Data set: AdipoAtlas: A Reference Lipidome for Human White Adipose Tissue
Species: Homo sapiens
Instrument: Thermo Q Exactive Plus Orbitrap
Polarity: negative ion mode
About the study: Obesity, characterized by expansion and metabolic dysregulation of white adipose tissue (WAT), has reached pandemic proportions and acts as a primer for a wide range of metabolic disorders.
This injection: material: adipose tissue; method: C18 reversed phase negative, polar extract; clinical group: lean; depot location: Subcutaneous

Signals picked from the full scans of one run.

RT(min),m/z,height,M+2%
8.45,712.839,4.4e4,-
8.52,419.274,4.3e4,-
8.53,134.865,1.2e6,-
8.54,570.368,1.2e5,-
8.54,637.353,9.1e4,-
8.54,375.248,4.2e4,-
8.56,329.249,4.3e5,-
8.56,705.340,4.0e4,-
8.58,158.975,1.1e6,-
8.58,409.191,1.9e5,-
8.58,642.396,6.7e4,-
8.58,483.195,5.2e4,-
8.58,347.220,1.2e5,-
8.58,613.153,1.0e5,-
8.58,330.252,1.0e5,-
8.58,391.262,5.3e4,35
8.58,427.163,4.6e4,-
8.59,349.242,1.7e5,-
8.59,413.213,1.1e5,80
8.59,393.213,8.2e4,-
8.59,551.183,4.8e4,-
8.60,477.178,1.8e5,-
8.60,704.337,1.2e5,-
8.60,461.201,1.0e5,17
8.60,441.207,7.2e4,-
8.60,379.158,6.0e4,-
8.60,410.194,4.3e4,-
8.60,204.124,4.2e4,-
8.60,626.321,4.0e4,-
8.61,545.166,1.3e5,-
8.61,529.188,4.5e4,-
8.62,158.975,1.1e6,-
8.62,134.865,1.1e6,-
8.62,115.921,8.4e5,-
8.62,636.350,2.9e5,-
8.62,558.333,5.4e4,-
8.62,398.132,4.2e4,-
8.63,772.324,5.6e4,-
8.63,478.182,4.1e4,-
8.66,597.176,4.1e4,-
8.67,305.260,1.7e5,-
8.67,480.310,1.2e5,-
8.67,408.161,1.1e5,-
8.67,403.158,7.0e4,65
8.69,134.865,1.1e6,-
8.70,681.141,5.8e4,-
8.71,419.180,9.4e4,-
8.71,504.442,6.4e4,-
8.71,594.378,6.1e4,-
8.71,737.427,5.2e4,-
8.72,739.443,8.3e4,-
8.75,134.865,1.0e6,-
8.77,396.218,5.3e5,3
8.80,134.865,1.0e6,-
8.84,134.865,1.1e6,-
8.84,391.262,4.3e4,-
8.92,134.865,1.1e6,-
8.95,172.958,5.4e4,-
8.96,256.955,1.0e5,-
8.97,146.966,1.1e5,-
8.99,427.234,4.1e4,-
9.01,310.931,7.3e5,-
9.03,527.233,4.9e4,-
9.03,326.904,4.9e4,-
9.04,226.963,7.6e4,-
9.08,474.380,1.3e5,-
9.08,517.446,6.7e4,-
9.09,134.865,9.7e5,-
9.12,516.442,1.9e5,-
9.12,217.865,4.1e4,-
9.14,134.865,1.0e6,-
9.14,329.249,2.3e5,-
9.16,419.180,6.2e4,-
9.16,403.264,4.9e4,-
9.18,328.904,4.9e4,-
9.21,396.891,6.5e4,-
9.21,299.259,5.9e4,-
9.22,134.865,1.0e6,-
9.22,541.099,4.0e4,-
9.22,305.249,1.0e5,-
9.24,333.938,8.6e4,-
9.24,509.190,6.7e4,-
9.24,312.876,5.0e4,-
9.25,539.102,5.7e4,-
9.27,313.239,5.7e4,-
9.29,370.887,7.2e4,-
9.30,666.842,4.0e4,-
9.31,598.855,6.2e4,-
9.33,443.349,7.6e4,-
9.34,157.012,8.8e4,-
9.34,468.897,8.5e4,-
9.35,470.366,1.0e5,-
9.35,718.856,7.6e4,-
9.35,492.899,7.0e4,-
9.35,395.909,5.4e4,-
9.35,316.948,9.7e5,-
9.35,446.906,5.0e5,-
9.35,372.901,1.6e5,-
9.35,576.864,1.4e5,-
9.36,566.903,5.2e4,-
